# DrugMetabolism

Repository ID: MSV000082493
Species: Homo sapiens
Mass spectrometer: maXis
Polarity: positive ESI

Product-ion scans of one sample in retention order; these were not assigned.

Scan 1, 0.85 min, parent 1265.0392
1047.545	9
1034.819	9
1010.629	8
958.744	11
882.232	9
849.410	8
830.810	10
788.546	8
783.744	12
645.013	15
644.008	100
372.917	12
346.003	9
163.031	13

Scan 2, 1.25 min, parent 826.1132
718.944	5
645.022	8
644.011	9
624.037	6
623.042	14
622.030	100
591.839	8
557.997	6
540.011	10
331.048	5
205.098	23
203.052	10
188.071	24
132.991	7

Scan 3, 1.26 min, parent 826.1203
713.150	4
644.010	19
623.032	10
622.026	100
610.929	4
539.995	4
393.968	4
309.941	5
289.932	4
206.067	4
205.095	25
189.073	5
188.071	27
146.066	6

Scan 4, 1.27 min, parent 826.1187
692.427	3
645.018	5
644.035	3
624.037	3
623.028	10
622.027	100
621.226	4
504.341	3
477.996	3
205.096	33
203.050	10
189.073	4
188.070	18
187.094	4

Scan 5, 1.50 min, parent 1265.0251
1243.676	9
1220.476	5
1190.256	7
1160.725	5
1105.911	8
1100.842	6
1018.530	9
1011.057	10
848.795	5
646.008	6
645.028	23
644.011	100
575.023	6
521.024	7

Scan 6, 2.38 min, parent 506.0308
506.029	100
503.881	9
502.033	15
501.514	12
488.899	10
488.318	14
450.245	9
449.909	9
446.986	9
401.277	13
288.204	18
170.060	13
159.091	60
158.094	8

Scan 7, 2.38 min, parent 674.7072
674.706	100
671.761	9
640.763	12
623.497	13
617.797	12
559.008	9
541.571	13
517.310	13
474.279	13
371.115	10
292.894	11
232.982	9
220.090	11
131.107	10

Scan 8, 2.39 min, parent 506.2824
506.279	100
502.517	6
502.037	10
501.784	11
488.936	6
488.327	16
481.249	7
459.247	10
449.925	8
288.199	7
175.120	13
159.091	25
129.099	10
110.068	6

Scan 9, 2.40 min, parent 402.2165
398.222	24
369.126	21
349.844	27
309.180	25
289.205	22
288.201	100
287.173	33
271.176	24
175.121	86
173.130	60
159.090	69
158.091	24
110.070	39
86.096	65

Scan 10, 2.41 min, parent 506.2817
506.279	100
502.026	16
500.288	15
463.282	11
460.242	10
453.258	11
406.904	11
354.199	12
290.165	11
181.100	10
175.119	26
159.093	33
153.091	11
129.100	27

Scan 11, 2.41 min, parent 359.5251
355.197	14
329.666	23
322.189	58
307.142	9
305.162	23
287.145	18
272.096	10
254.157	15
211.108	9
210.123	67
196.123	9
175.119	43
120.079	100
86.060	11

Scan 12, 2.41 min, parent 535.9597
535.952	100
521.770	26
492.935	27
471.284	25
306.670	31
300.985	26
294.009	25
273.155	28
254.152	46
204.077	32
175.120	50
175.101	37
167.089	30
159.092	60

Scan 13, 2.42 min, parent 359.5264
354.193	8
353.858	23
329.669	25
322.189	23
307.158	12
272.154	22
255.164	7
254.161	18
210.121	29
195.117	10
175.120	26
157.101	12
120.079	100
86.060	8

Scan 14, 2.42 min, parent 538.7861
538.786	100
536.961	5
536.290	12
535.959	12
531.269	5
530.770	5
530.247	5
524.281	5
509.268	4
481.249	5
424.239	5
375.202	5
370.911	4
288.118	5

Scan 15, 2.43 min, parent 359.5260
353.859	17
330.177	12
329.668	24
322.186	23
307.664	12
307.163	11
254.160	40
245.129	12
237.139	21
210.124	63
184.107	12
175.116	28
120.080	100
86.060	31

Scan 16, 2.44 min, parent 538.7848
538.783	100
536.628	12
536.297	6
535.944	8
530.288	8
479.246	8
473.260	8
329.204	8
271.025	6
217.132	7
211.099	6
194.942	6
170.056	9
158.092	7

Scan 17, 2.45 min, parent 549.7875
549.788	100
540.784	2
435.174	3
325.152	4
324.145	11
297.148	3
296.153	8
271.177	3
246.107	4
195.085	3
175.119	6
169.074	2
159.093	4
110.070	15

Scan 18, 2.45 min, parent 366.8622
324.142	37
307.123	13
306.121	26
297.154	16
296.156	19
288.204	100
271.177	19
175.118	26
173.126	20
159.090	17
158.093	24
130.062	19
110.069	22
86.095	38

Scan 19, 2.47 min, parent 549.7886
549.788	100
541.279	2
324.146	8
316.126	2
297.153	3
296.150	12
271.174	2
251.127	2
199.070	2
175.119	3
169.075	3
159.094	4
157.107	2
110.070	14

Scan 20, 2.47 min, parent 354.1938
348.191	19
323.192	9
322.188	45
321.667	17
305.160	12
254.162	37
210.124	33
195.110	12
176.116	12
175.118	32
162.113	17
157.105	16
121.083	14
120.079	100

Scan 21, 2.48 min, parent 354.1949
348.850	9
348.187	18
322.191	24
321.679	6
302.151	7
254.162	27
210.122	30
195.111	9
175.118	22
167.084	7
157.102	15
126.054	9
121.082	13
120.080	100

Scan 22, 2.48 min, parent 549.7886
549.788	100
542.333	4
528.830	6
451.242	4
324.136	7
297.150	6
296.153	9
279.121	6
271.176	6
251.136	4
176.124	7
169.076	9
159.091	6
110.072	15

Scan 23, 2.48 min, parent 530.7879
530.784	100
523.278	6
522.782	9
522.267	14
521.786	12
481.090	5
453.246	5
442.982	7
348.955	6
320.126	6
304.180	5
271.031	5
226.115	5
157.106	5

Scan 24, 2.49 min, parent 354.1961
348.859	10
348.192	13
322.174	29
321.684	9
305.159	15
299.157	16
262.159	10
254.160	47
210.123	42
190.097	12
175.113	18
162.115	9
120.079	100
112.087	9

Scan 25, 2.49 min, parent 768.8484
768.846	100
759.417	16
758.411	26
675.818	12
647.326	8
646.323	13
645.330	46
632.281	8
574.293	14
460.163	9
445.250	41
274.107	10
187.069	17
175.115	15

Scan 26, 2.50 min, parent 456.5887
451.258	42
407.253	69
362.231	27
361.693	42
319.962	30
319.094	26
317.130	28
253.164	27
252.100	27
190.133	27
175.118	38
170.059	40
159.090	100
110.073	29

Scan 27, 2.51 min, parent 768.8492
768.848	100
760.850	4
759.848	4
758.415	12
675.813	4
646.340	5
645.330	10
614.209	3
575.295	4
574.294	11
460.169	5
445.251	7
187.070	8
175.115	3

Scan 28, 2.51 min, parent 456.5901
407.257	100
386.151	27
378.108	30
361.690	45
316.134	36
283.173	46
278.103	30
271.098	38
250.945	30
204.126	58
190.132	30
177.107	33
159.093	57
114.069	26

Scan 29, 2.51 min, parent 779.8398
779.842	100
710.328	8
687.316	22
686.800	13
683.006	8
596.257	7
593.015	8
557.111	9
513.017	8
506.183	8
478.720	8
366.827	11
204.088	10
160.096	9

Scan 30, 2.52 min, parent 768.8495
768.850	100
759.839	5
758.414	10
676.316	6
646.329	5
645.329	11
574.294	8
460.169	6
446.161	4
445.254	7
428.139	5
313.109	7
274.103	6
187.069	7

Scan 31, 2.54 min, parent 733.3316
733.332	100
708.247	4
646.328	10
645.328	20
632.794	5
576.297	4
574.293	14
445.245	10
389.137	5
274.100	6
243.079	4
242.080	6
187.071	4
175.069	5

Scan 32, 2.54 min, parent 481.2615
481.259	100
464.727	7
461.974	6
447.717	7
348.948	7
338.963	6
309.013	7
303.877	7
278.894	4
222.091	6
218.054	5
184.102	5
160.090	5
86.095	12

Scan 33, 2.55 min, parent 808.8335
808.834	100
760.840	5
760.324	11
759.845	10
758.422	12
646.325	7
645.328	23
574.294	7
525.600	6
446.259	5
445.254	18
428.134	6
354.073	7
320.124	6

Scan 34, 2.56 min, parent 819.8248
819.828	100
808.834	14
771.832	37
771.342	51
770.833	53
696.294	11
678.807	12
678.313	10
661.800	12
659.019	10
644.012	11
586.795	10
476.956	11
286.946	9

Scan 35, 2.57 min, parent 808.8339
808.831	100
760.837	5
760.339	5
759.838	16
712.174	4
646.341	8
645.332	20
574.294	8
540.132	9
446.249	4
445.246	13
442.160	5
428.146	4
313.118	6

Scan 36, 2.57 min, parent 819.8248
819.823	100
809.166	10
807.835	8
802.589	10
780.346	14
771.837	24
771.328	16
770.838	14
770.798	16
645.022	9
644.007	29
640.358	10
614.721	10
603.151	9

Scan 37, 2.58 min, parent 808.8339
808.830	100
760.349	14
759.840	15
759.407	15
758.409	15
712.186	9
646.333	9
645.326	21
614.212	9
499.177	13
446.245	9
445.249	9
313.115	8
256.089	12

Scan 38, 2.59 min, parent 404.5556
401.288	62
339.673	21
318.151	21
289.206	20
288.202	100
251.149	51
234.123	23
223.152	20
201.122	24
175.117	59
173.127	35
166.059	40
110.069	23
86.096	42

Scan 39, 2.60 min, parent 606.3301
606.329	100
550.295	7
549.792	12
470.227	3
390.199	4
252.157	6
251.147	12
246.107	4
236.133	4
234.122	5
223.166	3
166.059	13
159.093	4
117.055	3

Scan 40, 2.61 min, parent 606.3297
606.327	100
565.415	10
551.278	9
550.896	8
549.784	15
497.454	8
437.235	8
405.188	7
251.147	28
235.133	9
234.124	10
220.132	8
166.060	22
110.073	20

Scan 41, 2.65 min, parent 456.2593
419.251	18
408.239	96
370.242	26
356.207	15
323.208	15
241.153	14
239.086	100
237.125	16
228.133	37
186.124	16
169.094	16
146.060	15
141.102	41
99.053	14

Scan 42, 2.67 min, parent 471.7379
462.733	5
459.257	5
453.192	5
406.192	14
397.180	13
356.956	5
324.143	17
316.135	8
296.151	15
245.185	22
133.105	7
132.101	72
87.100	6
86.096	100

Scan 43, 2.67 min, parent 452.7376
408.922	11
408.163	16
407.237	16
407.053	11
371.205	11
370.186	14
350.170	29
347.200	16
320.187	12
316.173	17
307.670	19
263.139	100
223.104	10
210.149	43

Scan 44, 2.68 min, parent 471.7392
397.700	9
397.186	26
383.686	7
349.651	12
332.222	6
324.145	13
296.147	15
271.108	10
245.187	8
201.130	10
133.106	7
132.102	63
87.101	9
86.096	100

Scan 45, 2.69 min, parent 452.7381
452.741	12
435.340	33
391.934	13
384.936	15
380.260	12
351.219	12
350.172	31
336.224	19
264.140	15
263.138	100
252.138	15
234.125	11
185.097	16
176.015	14

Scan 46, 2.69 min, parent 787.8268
787.824	100
777.822	9
777.346	10
756.067	11
717.353	10
686.688	14
653.900	11
644.006	13
628.898	10
599.252	9
546.839	8
529.968	15
447.001	11
336.090	9

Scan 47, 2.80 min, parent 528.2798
465.124	14
454.230	17
453.732	27
392.195	19
355.108	15
353.163	15
316.131	18
252.152	18
251.149	47
245.185	27
166.057	41
133.105	22
132.102	45
86.095	100

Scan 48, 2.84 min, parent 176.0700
176.070	65
130.064	100

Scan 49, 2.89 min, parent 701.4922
701.492	53
663.011	10
645.016	12
644.013	100
585.777	10
574.483	9
556.951	8
552.026	8
503.051	10
489.034	9
478.869	9
443.105	9
412.191	12
84.055	8

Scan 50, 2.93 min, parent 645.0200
641.497	71
625.226	60
604.316	75
547.218	79
542.793	79
522.886	90
496.845	100
494.020	69
448.311	83
304.042	71
215.913	81
204.979	67
135.001	65
133.079	73

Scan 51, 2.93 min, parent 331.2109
331.207	100
313.214	10
306.949	7
299.085	8
281.112	8
269.119	7
254.996	7
214.979	7
208.994	9
182.064	8
151.100	8
149.074	13
142.891	8
135.074	10

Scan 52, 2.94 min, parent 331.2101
331.210	100
329.200	7
329.119	28
328.184	6
328.057	8
307.218	6
300.118	7
287.053	6
284.082	7
182.062	8
167.085	7
163.108	7
122.060	6
121.081	6

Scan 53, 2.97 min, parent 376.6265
323.103	33
314.096	12
308.110	22
230.048	100
226.052	10
223.043	11
187.030	11
175.904	10
166.086	41
152.994	13
151.982	17
150.073	12
149.067	56
86.099	10

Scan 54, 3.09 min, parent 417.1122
417.112	100
410.881	2
410.094	2
265.055	4
264.055	58
247.046	8
246.043	92
243.088	3
229.036	9
228.032	79
202.053	3
193.098	2
192.031	2
156.999	2

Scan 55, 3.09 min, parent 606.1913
421.104	5
419.113	7
418.113	29
417.112	100
415.160	4
414.155	8
265.058	5
264.052	20
247.047	7
246.043	40
229.040	4
228.033	41
225.081	4

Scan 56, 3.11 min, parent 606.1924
515.624	5
418.111	17
417.111	100
416.171	22
415.155	10
414.156	21
406.667	4
264.051	11
261.100	6
247.040	5
246.042	42
243.088	9
228.031	26
225.077	5

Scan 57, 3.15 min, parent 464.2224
464.216	100
413.291	13
408.875	12
406.021	11
391.003	11
384.212	11
345.903	11
324.074	16
307.091	14
305.999	11
297.125	41
288.160	19
244.048	11
81.074	17

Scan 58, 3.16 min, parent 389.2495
389.247	100
387.189	7
369.178	16
349.970	14
326.939	8
300.116	8
269.119	8
246.040	10
198.976	15
195.135	10
149.070	10
145.008	8
135.066	10
125.039	9

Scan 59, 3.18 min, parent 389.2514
389.253	100
352.120	7
345.220	6
345.035	8
329.253	8
329.117	6
326.111	15
318.878	7
259.146	7
242.051	16
234.964	11
233.113	6
212.091	8
147.065	10

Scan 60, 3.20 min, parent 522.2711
519.269	12
519.083	11
376.899	9
346.241	13
336.147	11
329.230	24
328.231	100
328.103	10
284.056	13
224.230	20
216.801	11
207.113	10
119.085	10
89.065	12
